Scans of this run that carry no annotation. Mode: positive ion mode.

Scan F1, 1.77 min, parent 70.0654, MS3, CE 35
{"masses": [52.9659, 70.0654],
 "heights": [5, 100]}

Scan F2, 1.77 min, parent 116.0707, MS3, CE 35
{"masses": [64.6255, 72.3888, 85.5762, 89.7493, 90.3952, 96.8200],
 "heights": [67, 72, 67, 72, 100, 62]}

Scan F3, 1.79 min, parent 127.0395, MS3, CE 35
{"masses": [53.0391, 55.0182, 81.0341, 109.0283, 110.0243, 120.5416, 127.0389],
 "heights": [8, 4, 2, 10, 3, 2, 100]}

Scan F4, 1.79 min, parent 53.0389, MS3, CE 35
{"masses": [51.0233, 53.0387],
 "heights": [100, 48]}

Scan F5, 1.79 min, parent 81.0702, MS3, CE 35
{"masses": [50.4641, 53.0388, 79.0545, 81.0701],
 "heights": [16, 100, 60, 48]}

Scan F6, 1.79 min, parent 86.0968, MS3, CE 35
{"masses": [82.6497, 86.0965],
 "heights": [14, 100]}

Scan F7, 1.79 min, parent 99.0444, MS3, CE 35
{"masses": [50.0477, 52.8236, 57.4211, 58.5991, 60.1018, 61.3366, 65.8961, 67.0383, 68.0918, 68.9757, 69.6222, 72.4253, 72.6943, 73.1134, 74.6012, 80.8873, 82.8525, 84.6375, 85.9583, 86.3045, 86.7844, 87.1444, 90.7489, 97.1298],
 "heights": [100, 83, 87, 74, 68, 69, 71, 78, 73, 74, 67, 63, 88, 88, 71, 88, 81, 68, 73, 73, 77, 72, 79, 71]}

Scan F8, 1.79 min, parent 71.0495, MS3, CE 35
{"masses": [58.8366, 68.5067],
 "heights": [100, 89]}

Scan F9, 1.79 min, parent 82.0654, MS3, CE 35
{"masses": [52.8134, 53.0389, 55.0549, 67.0416, 82.0658],
 "heights": [71, 98, 96, 83, 100]}

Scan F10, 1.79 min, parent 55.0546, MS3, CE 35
{"masses": [51.8589],
 "heights": [100]}

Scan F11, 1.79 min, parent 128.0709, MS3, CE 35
{"masses": [53.1834, 74.3656, 92.5805],
 "heights": [90, 100, 99]}

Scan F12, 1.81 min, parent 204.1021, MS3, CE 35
{"masses": [58.9305, 83.0499, 90.4795, 93.0580, 107.0732, 134.0602, 144.0798, 146.0970, 148.1793, 158.0966, 159.1042, 178.2833, 186.0913, 187.0995, 204.1019],
 "heights": [1, 1, 1, 2, 26, 4, 6, 2, 3, 7, 3, 4, 5, 5, 100]}

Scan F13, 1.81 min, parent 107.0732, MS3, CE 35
{"masses": [51.7154, 63.2028, 65.0386, 66.0468, 79.0544, 92.0497, 107.0731],
 "heights": [2, 2, 13, 4, 6, 100, 82]}

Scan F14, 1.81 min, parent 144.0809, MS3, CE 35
{"masses": [55.6781, 59.2028, 86.7093, 103.0542, 114.9363, 115.0548, 116.9728, 142.0649, 144.0809],
 "heights": [2, 2, 3, 7, 3, 3, 3, 4, 100]}

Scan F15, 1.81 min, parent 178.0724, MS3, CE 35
{"masses": [59.4213, 116.0586, 133.0505, 148.1823, 151.0608, 161.0481, 162.0282],
 "heights": [58, 52, 89, 92, 100, 98, 58]}

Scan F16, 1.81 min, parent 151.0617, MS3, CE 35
{"masses": [54.0342, 58.4108, 68.0134, 81.0448, 82.0291, 95.7347, 96.0561, 109.0410, 125.7364, 127.0507, 148.1723, 151.0620],
 "heights": [89, 12, 100, 26, 19, 11, 62, 19, 12, 14, 16, 75]}

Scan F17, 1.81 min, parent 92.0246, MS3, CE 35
{"masses": [65.0137, 65.0386, 65.7021, 92.0244],
 "heights": [100, 20, 16, 39]}

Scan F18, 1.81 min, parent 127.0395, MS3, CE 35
{"masses": [51.7475, 53.0389, 55.0182, 81.0341, 94.3348, 109.0285, 119.4883, 127.0389],
 "heights": [2, 11, 3, 2, 2, 8, 2, 100]}

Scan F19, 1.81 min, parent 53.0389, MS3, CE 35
{"masses": [51.0232, 53.0390],
 "heights": [100, 66]}

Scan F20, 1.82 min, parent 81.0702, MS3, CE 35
{"masses": [53.0390, 53.0440, 61.0158, 79.0547, 81.0704],
 "heights": [100, 21, 17, 61, 69]}

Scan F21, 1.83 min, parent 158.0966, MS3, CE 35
{"masses": [63.3857, 115.0547, 129.8113, 131.0034, 143.0725, 148.1758, 154.7761, 158.0963],
 "heights": [8, 12, 9, 8, 40, 11, 8, 100]}

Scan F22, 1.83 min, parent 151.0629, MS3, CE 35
{"masses": [52.0581, 52.5678, 54.8294, 56.0237, 59.3045, 60.8180, 62.6082, 71.1666, 71.6887, 74.8543, 77.1444, 79.0798, 86.9051, 91.2640, 100.0899, 106.0654, 111.1416, 112.5310, 127.5925, 129.0764, 133.0052, 133.5839, 134.6920, 137.2078, 141.1868, 143.8000, 148.1695, 151.0638],
 "heights": [22, 24, 25, 25, 26, 23, 23, 24, 22, 24, 23, 24, 22, 22, 25, 24, 23, 24, 23, 22, 25, 24, 23, 26, 26, 22, 22, 100]}

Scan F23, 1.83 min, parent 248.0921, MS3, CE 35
{"masses": [64.0008, 92.0492, 96.3025, 144.3779, 148.1817, 158.0969, 178.2732],
 "heights": [33, 44, 30, 34, 78, 100, 95]}

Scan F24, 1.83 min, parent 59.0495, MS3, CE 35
{"masses": [50.8046, 50.9755, 51.3765, 51.4712, 52.3109, 53.8356, 54.1559],
 "heights": [84, 100, 88, 75, 76, 95, 76]}

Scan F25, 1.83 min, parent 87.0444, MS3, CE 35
{"masses": [51.0690, 51.9711, 52.8767, 54.2954, 55.4039, 56.4592, 56.6969, 58.6095, 60.7596, 62.6239, 64.6243, 65.6466, 66.6445, 67.3961, 71.9103, 75.1064, 75.6683, 82.7278, 83.3287],
 "heights": [84, 74, 78, 91, 96, 91, 100, 78, 77, 79, 77, 84, 88, 90, 93, 73, 96, 82, 84]}

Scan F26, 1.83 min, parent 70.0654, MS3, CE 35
{"masses": [52.7479, 63.9804, 70.0655],
 "heights": [88, 100, 96]}

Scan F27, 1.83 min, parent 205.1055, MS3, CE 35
{"masses": [70.7304, 100.0682, 107.0733, 108.0765, 159.0992, 178.2612, 178.2934, 205.1050],
 "heights": [6, 6, 18, 17, 8, 9, 15, 100]}

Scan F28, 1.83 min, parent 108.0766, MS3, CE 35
{"masses": [86.9040, 92.0497, 93.0531, 108.0766],
 "heights": [15, 66, 98, 100]}

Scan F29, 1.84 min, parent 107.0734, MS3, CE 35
{"masses": [65.0387, 78.0422, 80.0581, 80.7619, 92.0502, 95.8257, 107.0724],
 "heights": [19, 17, 17, 21, 87, 16, 100]}

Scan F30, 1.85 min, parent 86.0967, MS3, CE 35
{"masses": [56.0500, 57.0576, 58.0651, 64.2191, 69.0703, 86.0966],
 "heights": [39, 100, 20, 11, 35, 48]}

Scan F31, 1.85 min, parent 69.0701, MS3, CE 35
{"masses": [51.2636, 55.4582, 55.9772, 56.4987, 64.1386, 64.1467, 64.9847],
 "heights": [76, 72, 81, 83, 100, 92, 75]}

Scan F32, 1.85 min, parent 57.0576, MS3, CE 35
{"masses": [50.1105, 50.2867, 50.4564, 51.0743, 54.0414, 55.4856],
 "heights": [66, 69, 88, 100, 78, 75]}

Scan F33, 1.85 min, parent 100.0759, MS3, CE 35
{"masses": [55.0547, 56.0496, 67.0855, 82.0657, 100.0758],
 "heights": [6, 42, 6, 5, 100]}

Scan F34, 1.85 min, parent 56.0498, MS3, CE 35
{"masses": [51.2412, 52.1509, 52.7373, 56.0500],
 "heights": [19, 21, 24, 100]}

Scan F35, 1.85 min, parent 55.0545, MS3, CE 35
{"masses": [52.0816, 53.0581, 53.0653],
 "heights": [92, 90, 100]}

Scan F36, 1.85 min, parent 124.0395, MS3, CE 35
{"masses": [67.3074, 78.0342, 80.0497, 96.0451, 124.0393],
 "heights": [3, 28, 47, 12, 100]}

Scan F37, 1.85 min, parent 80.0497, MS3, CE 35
{"masses": [53.0389, 53.0441, 54.7158, 80.0497],
 "heights": [17, 2, 1, 100]}

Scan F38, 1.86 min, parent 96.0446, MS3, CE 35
{"masses": [68.0498, 78.0341, 78.2246, 96.0446],
 "heights": [10, 18, 3, 100]}

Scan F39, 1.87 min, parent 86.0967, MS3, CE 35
{"masses": [86.0612, 86.0966],
 "heights": [100, 82]}

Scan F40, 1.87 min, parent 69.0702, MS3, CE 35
{"masses": [50.4045, 50.6548, 51.1090, 51.8590, 54.7958, 55.0584, 57.2420, 59.3022, 59.7136, 60.9463, 62.0523, 62.1383, 63.2538],
 "heights": [77, 100, 77, 74, 71, 79, 68, 74, 73, 75, 70, 69, 75]}

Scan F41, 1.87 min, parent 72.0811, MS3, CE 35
{"masses": [55.0544, 56.0500, 57.0574, 58.1613, 70.0657, 72.0809],
 "heights": [26, 16, 31, 4, 19, 100]}

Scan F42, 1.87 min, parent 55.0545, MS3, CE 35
{"masses": [53.0387],
 "heights": [100]}

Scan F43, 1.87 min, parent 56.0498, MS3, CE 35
{"masses": [50.1426, 50.8761, 53.8445, 56.0500],
 "heights": [55, 52, 63, 100]}

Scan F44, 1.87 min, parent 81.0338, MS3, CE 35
{"masses": [53.0388, 65.4881, 81.0340],
 "heights": [100, 9, 27]}

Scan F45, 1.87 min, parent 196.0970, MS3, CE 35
{"masses": [74.4815, 178.2900],
 "heights": [70, 100]}

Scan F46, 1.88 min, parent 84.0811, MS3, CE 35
{"masses": [55.0543, 56.0497, 67.0548, 69.0584, 82.0653, 84.0810],
 "heights": [9, 46, 3, 2, 5, 100]}

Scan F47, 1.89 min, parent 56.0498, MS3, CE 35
{"masses": [50.3463, 51.9898, 52.1093, 53.8553, 56.0494],
 "heights": [90, 81, 92, 100, 80]}

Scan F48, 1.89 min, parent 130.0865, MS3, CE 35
{"masses": [56.8211],
 "heights": [100]}

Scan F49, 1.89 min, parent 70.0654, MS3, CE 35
{"masses": [68.0496, 70.0653],
 "heights": [7, 100]}

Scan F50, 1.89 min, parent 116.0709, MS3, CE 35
{"masses": [50.0530, 52.0076, 56.8893, 57.2393, 59.8946, 62.6715, 62.8174, 64.3891, 66.1054, 69.1156, 69.4462, 71.5689, 76.6765, 78.1582, 78.6311, 79.0712, 81.9989, 83.1451, 89.0114, 93.0100, 94.1776, 95.0014, 98.5827, 103.2534, 105.7494, 110.9698, 112.0703],
 "heights": [96, 76, 71, 81, 78, 93, 82, 84, 89, 79, 93, 93, 78, 79, 85, 97, 77, 90, 68, 98, 83, 78, 78, 100, 87, 83, 73]}

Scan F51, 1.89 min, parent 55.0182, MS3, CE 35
{"masses": [53.2278],
 "heights": [100]}

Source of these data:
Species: Homo sapiens
Mass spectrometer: Thermo Fusion Tribrid Orbitrap
Extract: 80% methanol with 0.1% formic acid
Material: feces
Sample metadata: treatment: defined diet; chromatography: Reversed phase; BEH C18 column (2.1 × 100 mm, 1.7 µm particle size; )
Title: Global profiling for human feces
Accession: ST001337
